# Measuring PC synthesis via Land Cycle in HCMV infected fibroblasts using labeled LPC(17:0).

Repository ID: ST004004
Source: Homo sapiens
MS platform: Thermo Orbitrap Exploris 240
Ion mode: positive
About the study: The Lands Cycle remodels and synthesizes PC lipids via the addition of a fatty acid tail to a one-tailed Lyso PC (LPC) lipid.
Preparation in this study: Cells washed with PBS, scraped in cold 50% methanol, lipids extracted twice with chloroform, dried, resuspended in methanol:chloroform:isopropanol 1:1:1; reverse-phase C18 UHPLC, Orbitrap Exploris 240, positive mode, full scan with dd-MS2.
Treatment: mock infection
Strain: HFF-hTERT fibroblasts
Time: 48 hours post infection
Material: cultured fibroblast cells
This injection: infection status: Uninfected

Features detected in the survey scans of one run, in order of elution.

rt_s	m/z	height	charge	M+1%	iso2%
273	828.250	6.8e4	1	54	-
273	363.288	6.5e4	-	-	-
273	518.322	2.4e5	1	30	-
274	1362.330	1.6e5	1	64	38
274	402.394	5.4e4	-	-	-
275	269.138	9.3e4	-	-	-
276	343.212	2.0e5	1	28	-
276	365.193	1.3e5	-	-	-
276	476.275	6.5e4	-	-	-
276	285.242	8.6e4	-	-	-
277	321.240	1.3e5	-	-	-
277	578.285	8.0e4	-	-	-
278	281.248	1.2e5	1	26	-
278	557.307	9.4e4	-	-	-
278	213.037	7.9e4	-	-	-
278	363.311	6.3e4	-	-	-
278	600.267	5.5e4	-	-	-
278	491.361	5.2e4	-	-	-
278	608.392	6.7e5	1	38	-
278	544.337	2.4e5	1	31	-
278	623.411	1.6e5	1	29	-
278	444.332	1.4e5	1	24	-
278	424.363	1.1e5	1	24	48
278	380.337	7.9e4	-	-	-
278	505.312	6.3e4	-	-	-
278	482.288	5.8e4	-	-	-
278	336.311	5.4e4	-	-	-
279	241.068	3.2e5	-	-	-
279	358.368	3.2e5	1	19	-
279	620.392	2.8e5	1	40	-
279	339.289	1.5e5	-	-	-
279	319.284	1.4e5	1	33	-
279	481.312	1.1e5	-	-	-
279	263.237	1.1e5	-	-	-
279	624.320	8.7e4	-	-	-
279	275.258	8.7e4	-	-	-
279	645.299	8.2e4	-	-	-
280	524.431	7.7e4	-	-	-
280	371.294	6.6e4	-	-	-
280	602.338	6.0e4	-	-	-
280	1521.974	5.7e4	-	-	-
280	610.398	5.4e4	-	-	-
281	480.309	3.7e5	-	-	-
281	622.408	3.6e5	-	-	-
281	574.350	1.5e5	1	36	-
281	353.284	6.6e4	-	-	-
281	524.361	2.0e5	-	-	-
281	551.354	1.8e5	-	-	-
281	341.305	1.6e5	1	20	-
281	264.230	7.3e4	-	-	-
281	242.072	6.3e4	-	-	-
281	630.479	5.7e4	-	-	-
282	524.273	1.2e5	1	27	-
283	576.267	7.6e4	-	-	-
283	518.347	5.5e4	-	-	-
283	550.350	5.7e5	-	-	-
283	634.408	4.4e5	-	-	-
283	583.324	3.3e5	1	36	-
283	532.303	2.6e5	1	28	-
283	623.317	2.5e5	-	-	-
283	303.232	1.6e5	1	27	-
283	601.335	1.4e5	-	-	-
283	684.445	8.6e4	-	-	-
284	636.424	4.2e5	-	-	-
284	674.440	2.0e5	1	43	-
284	368.288	6.5e4	-	-	-
284	485.273	6.3e4	-	-	-
285	442.228	6.9e4	-	-	-
285	394.353	6.2e4	-	-	-
286	367.284	2.1e5	-	-	-
286	237.221	8.3e4	-	-	-
286	682.429	7.4e4	-	-	-
286	586.452	6.6e4	-	-	-
286	352.321	5.4e4	-	-	-
286	508.303	3.9e5	1	31	-
286	372.290	8.1e4	-	-	-
288	635.411	1.8e5	-	-	-
288	710.461	1.1e5	-	-	-
288	430.389	7.7e4	-	-	-
288	409.379	8.9e4	1	31	-
288	636.479	5.9e4	2	76	-
289	552.267	1.6e5	-	-	-
289	542.426	8.5e4	-	-	-
289	400.379	6.0e4	-	-	-
290	344.316	4.1e5	-	-	-
290	510.355	2.3e5	1	30	-
290	637.427	1.8e5	1	24	-
290	548.371	1.1e5	-	-	-
290	596.500	1.0e5	1	38	-
290	325.159	9.2e4	1	35	-
290	333.300	8.9e4	-	-	-
290	438.379	8.7e4	-	-	-
290	646.408	8.2e4	-	-	-
290	350.326	7.3e4	-	-	-
290	662.495	6.2e4	-	-	-
290	439.301	5.7e4	-	-	-
290	289.253	5.3e4	-	-	-
290	698.460	6.9e5	-	-	-
290	482.405	9.3e4	-	-	-
290	350.278	8.6e4	-	-	-
290	570.457	8.2e4	1	38	-
290	328.296	7.6e4	-	-	-
290	322.274	7.0e4	-	-	-
290	498.400	6.5e4	-	-	-
290	720.442	6.2e4	-	-	-
290	638.403	5.4e4	-	-	-
291	515.387	6.9e4	-	-	-
291	340.285	6.4e4	-	-	-
292	699.464	2.7e5	-	-	-
292	280.263	1.7e5	-	-	-
292	339.251	6.6e4	-	-	-
293	438.298	1.5e5	-	-	-
293	661.492	1.0e5	-	-	-
293	678.434	9.8e4	1	39	-
293	760.579	6.5e4	-	-	-
293	662.439	4.7e5	1	45	-
293	526.315	1.3e5	-	-	-
293	345.319	8.5e4	-	-	-
293	380.277	7.2e4	-	-	-
293	704.448	6.5e4	1	66	-
294	482.361	1.0e5	-	-	-
294	672.422	1.0e5	-	-	-
295	283.263	3.1e5	1	23	-
295	355.282	2.0e5	-	-	-
295	716.552	1.1e5	1	48	-
295	480.345	1.0e5	-	-	-
295	556.397	1.0e5	1	36	-
295	558.319	8.3e4	-	-	-
295	251.164	5.2e4	-	-	-
295	660.424	1.5e5	1	40	-
295	665.499	5.4e4	2	67	-
296	460.280	7.0e4	-	-	-
296	343.169	6.7e4	-	-	-
296	420.332	6.3e4	-	-	-
296	419.262	5.4e4	-	-	-
298	724.476	6.6e5	1	39	9
298	672.526	1.1e5	-	-	-
298	654.434	1.0e5	-	-	-
298	454.374	5.7e4	-	-	-
298	679.463	5.6e4	-	-	-
300	628.499	1.5e5	-	-	-
300	381.298	1.4e5	-	-	-
300	698.437	7.7e4	-	-	-
300	327.229	5.3e4	-	-	-
300	584.473	1.9e5	-	-	-
300	288.922	1.5e5	-	-	-
300	689.492	6.9e4	-	-	-
300	692.450	6.3e4	-	-	-
300	667.980	6.1e4	-	-	-
300	558.473	5.9e4	-	-	-
300	606.413	5.6e4	-	-	-
301	377.266	1.5e5	1	33	-
301	464.313	1.2e5	-	-	-
301	835.240	8.0e4	-	-	-
301	702.398	8.0e4	-	-	-
301	730.463	7.7e4	-	-	-
301	273.091	7.6e4	-	-	-
302	259.242	3.4e5	1	23	-
302	694.465	3.1e5	1	39	-
302	700.455	1.3e5	1	58	-
302	645.466	1.1e5	-	-	-
302	675.443	1.0e5	-	-	-
302	623.452	9.2e4	2	69	-
302	636.460	7.7e4	-	-	-
302	492.324	5.9e4	-	-	-
302	699.440	5.7e4	-	-	-
302	820.499	5.1e4	-	-	-
302	305.247	7.6e5	1	25	-
302	674.463	4.4e5	1	56	-
302	500.394	1.8e5	-	-	-
302	314.305	1.5e5	-	-	-
302	287.237	1.5e5	-	-	-
302	340.216	1.1e5	-	-	-
302	906.259	7.2e4	-	-	-
302	656.390	5.1e4	-	-	-
303	508.376	1.7e5	-	-	-
303	532.339	1.4e5	-	-	-
303	680.415	1.3e5	-	-	-
303	679.417	1.2e5	-	-	-
303	614.484	9.7e4	-	-	-
303	251.047	9.1e4	-	-	-
303	538.162	7.9e4	-	-	-
303	497.279	7.8e4	-	-	-
303	323.256	7.2e4	-	-	-
303	536.371	6.6e4	-	-	-
303	585.476	6.5e4	-	-	-
303	758.557	6.2e4	-	-	-
303	396.332	5.2e4	-	-	-
303	462.146	5.9e4	-	-	-
304	540.447	1.9e5	1	37	-
304	601.440	1.1e5	-	-	-
304	406.368	9.0e4	-	-	-
304	579.426	8.8e4	-	-	-
304	659.287	8.1e4	-	-	-
304	497.424	7.0e4	-	-	-
304	574.387	6.2e4	-	-	-
304	254.248	6.0e4	-	-	-
304	554.322	5.9e4	-	-	-
304	434.339	5.9e4	-	-	-
304	342.300	5.7e4	-	-	-
305	654.332	5.3e5	1	38	-
305	533.501	3.1e5	1	52	-
305	326.305	2.9e5	-	-	-
305	622.408	2.7e5	1	44	-
305	475.297	1.3e5	-	-	-
305	526.431	1.3e5	-	-	-
305	666.434	9.8e4	-	-	-
305	360.311	8.6e4	-	-	-
305	691.473	7.4e4	-	-	-
305	214.217	7.2e4	-	-	-
305	560.503	6.6e4	-	-	-
305	724.410	6.4e4	-	-	-
305	637.305	5.4e5	1	50	-
305	268.264	3.5e5	1	25	-
305	738.425	2.5e5	1	58	-
305	374.363	1.6e5	-	-	-
305	726.491	1.6e5	1	50	-
305	539.551	1.3e5	-	-	-
305	668.450	9.3e4	-	-	-
306	357.384	1.0e5	-	-	-
306	680.476	8.8e4	-	-	-
306	616.542	8.6e4	-	-	-
306	601.523	5.8e4	-	-	-
307	483.327	2.2e5	-	-	-
307	496.421	1.4e5	-	-	-
307	532.448	1.1e5	-	-	-
307	299.062	8.5e4	-	-	-
307	382.171	5.4e4	-	-	-
307	526.288	2.3e5	1	29	-
307	376.319	1.2e5	-	-	-
307	701.458	8.8e4	-	-	-
308	354.337	2.4e5	-	-	-
308	336.326	1.9e5	1	32	-
308	688.455	1.1e5	-	-	-
308	399.308	5.9e4	-	-	-
309	535.397	7.8e5	1	29	7
309	531.445	5.7e5	-	-	-
309	504.306	4.6e5	1	28	-
309	546.353	2.8e5	1	41	-
309	313.238	6.4e4	-	-	-
309	702.471	2.0e5	1	35	-
309	600.520	1.5e5	-	-	-
309	341.269	1.2e5	-	-	-
309	572.488	1.0e5	-	-	-
309	557.414	7.6e4	-	-	-
309	582.316	5.7e4	-	-	-
309	277.180	5.6e4	-	-	-
310	682.465	9.6e4	-	-	-
310	401.245	7.0e4	-	-	-
310	481.313	5.6e4	-	-	-
310	551.371	5.4e4	-	-	-
310	594.276	5.1e4	-	-	-
310	752.508	1.8e5	1	47	-
310	452.394	1.3e5	-	-	-
310	374.307	1.2e5	1	33	-
311	331.284	5.6e5	1	24	-
311	615.539	2.9e5	-	-	-
311	680.450	2.4e5	1	41	-
311	560.334	1.2e5	-	-	-
311	379.263	1.1e5	-	-	-
311	537.535	6.1e4	-	-	-
311	357.281	5.4e4	-	-	-
312	397.331	2.0e5	1	27	19
312	273.091	1.2e5	1	25	-
312	624.531	6.7e4	-	-	-
312	340.394	6.4e4	-	-	-
313	614.535	6.8e5	-	-	-
314	751.560	7.7e4	1	41	-
314	304.261	2.4e5	1	17	-
314	649.427	7.9e4	-	-	-
314	383.400	5.3e4	-	-	-
315	704.486	6.1e5	1	35	-
315	550.387	3.0e5	1	37	-
315	347.316	7.2e4	-	-	-
315	663.443	7.2e4	-	-	-
315	364.342	5.7e4	-	-	-
315	536.335	5.2e4	-	-	-
315	292.261	2.3e5	1	18	-
315	791.561	5.8e4	-	-	-
315	662.476	5.6e4	-	-	-
316	706.465	1.8e5	1	43	-
317	703.538	1.6e5	1	54	-
317	708.481	1.0e5	1	53	-
317	652.499	6.5e4	-	-	-
317	769.548	5.8e4	2	115	-
317	726.492	1.4e5	1	47	-
317	438.394	1.0e5	1	39	-
317	247.242	6.3e4	-	-	-
317	554.462	5.1e4	-	-	-
318	343.169	1.6e5	-	-	-
318	339.289	1.6e5	-	-	-
318	303.289	1.5e5	1	23	-
318	747.534	7.0e4	2	85	-
318	374.290	5.7e4	-	-	-
318	374.327	5.4e4	-	-	-
319	696.481	5.3e5	1	43	10
319	379.282	4.4e5	1	22	-
319	357.300	2.7e5	1	30	-
319	725.521	1.3e5	2	58	-
319	383.277	5.1e4	-	-	-
319	678.471	6.7e5	1	41	-
319	664.455	2.2e5	1	40	-
319	714.470	8.6e4	1	47	-
319	692.486	7.7e4	-	-	-
320	608.473	6.8e4	-	-	-
320	716.486	5.5e4	-	-	-
320	265.253	2.0e5	1	21	-
320	408.368	1.4e5	-	-	-
320	703.509	1.1e5	2	117	-
320	440.410	5.7e4	-	-	-
320	437.410	5.4e4	-	-	-
321	391.342	4.1e5	1	23	-
321	577.447	1.0e5	2	39	-
321	439.320	9.3e4	-	-	-
321	492.462	9.2e4	1	40	-
321	533.280	5.4e4	-	-	-
322	681.495	1.5e5	2	85	-
322	303.232	6.3e4	-	-	-
322	509.345	6.3e4	-	-	-
322	659.482	2.0e5	2	58	-
322	466.329	1.7e5	1	26	-
322	488.312	9.2e4	-	-	-
323	311.179	6.1e4	-	-	-
324	378.309	1.3e5	1	22	-
324	383.313	1.1e5	1	30	-
324	367.282	6.7e4	-	-	-
324	510.392	6.7e4	-	-	-
324	457.448	5.3e4	-	-	-
325	722.497	3.7e5	1	48	12
325	637.468	1.8e5	2	81	-
325	356.327	1.2e5	1	24	-
325	487.447	1.2e5	-	-	-
325	622.516	7.8e4	1	42	-
325	628.195	6.7e4	1	56	46
326	325.211	6.4e4	-	-	-
326	372.347	2.1e5	1	27	-
326	615.455	2.0e5	2	83	-
326	690.471	1.1e5	-	-	-
326	311.295	1.1e5	1	23	-
326	606.469	8.7e4	2	71	-
326	380.352	6.7e4	-	-	-
326	409.292	5.5e4	-	-	-
327	508.376	1.0e5	1	42	-
327	693.614	8.2e4	-	-	-
327	419.236	2.5e5	1	41	-
327	593.442	2.2e5	2	68	-
327	523.361	1.3e5	-	-	-
327	518.405	9.1e4	-	-	-
327	483.367	8.5e4	1	25	-
327	417.358	6.0e4	-	-	-
328	361.331	2.7e5	1	25	-
328	298.310	2.1e5	1	17	-
328	439.339	1.8e5	1	33	30
328	635.489	1.1e5	2	68	-
328	740.486	6.6e4	1	51	-
328	434.384	5.9e4	-	-	-
328	651.568	5.1e4	-	-	-
329	650.439	3.9e5	1	38	8
329	398.363	2.9e5	1	25	-
329	571.429	1.8e5	2	73	-
329	455.334	1.0e5	-	-	-
329	420.345	6.2e4	-	-	-
329	415.342	5.3e4	-	-	-
330	296.295	2.0e5	-	-	-
330	549.416	1.8e5	2	48	-
330	452.410	6.4e4	-	-	-
331	427.173	6.1e4	-	-	-
332	317.305	3.2e5	1	22	-
332	337.271	1.6e5	1	24	-
332	664.510	1.0e5	2	117	-
332	417.336	1.0e5	-	-	-
332	674.505	5.6e4	-	-	-
333	706.502	1.1e5	1	41	-
333	696.518	6.2e4	-	-	-
334	397.292	1.3e5	-	-	-
334	527.403	1.1e5	-	-	-
334	724.513	1.1e5	1	57	-
334	732.517	1.0e5	1	64	-
334	315.232	8.9e4	-	-	-
334	476.431	6.6e4	-	-	-
334	540.555	6.4e4	-	-	-
335	385.415	3.9e5	1	23	-
335	552.402	2.0e5	1	28	-
335	363.252	1.6e5	1	37	-
335	442.389	1.2e5	-	-	-
335	718.502	1.1e5	-	-	-
335	530.421	9.6e4	-	-	-
335	505.390	9.2e4	-	-	-
335	907.260	9.0e4	-	-	-
335	368.247	8.9e4	-	-	-
335	708.481	7.6e4	-	-	-
335	670.598	7.5e4	-	-	-
335	309.278	6.7e4	-	-	-
335	327.174	6.3e4	-	-	-
335	437.324	5.3e4	-	-	-
336	589.564	3.4e5	1	59	-
336	342.337	2.4e5	1	27	-
336	693.531	1.7e5	-	-	-
336	226.253	1.2e5	-	-	-
336	363.157	7.5e4	-	-	-
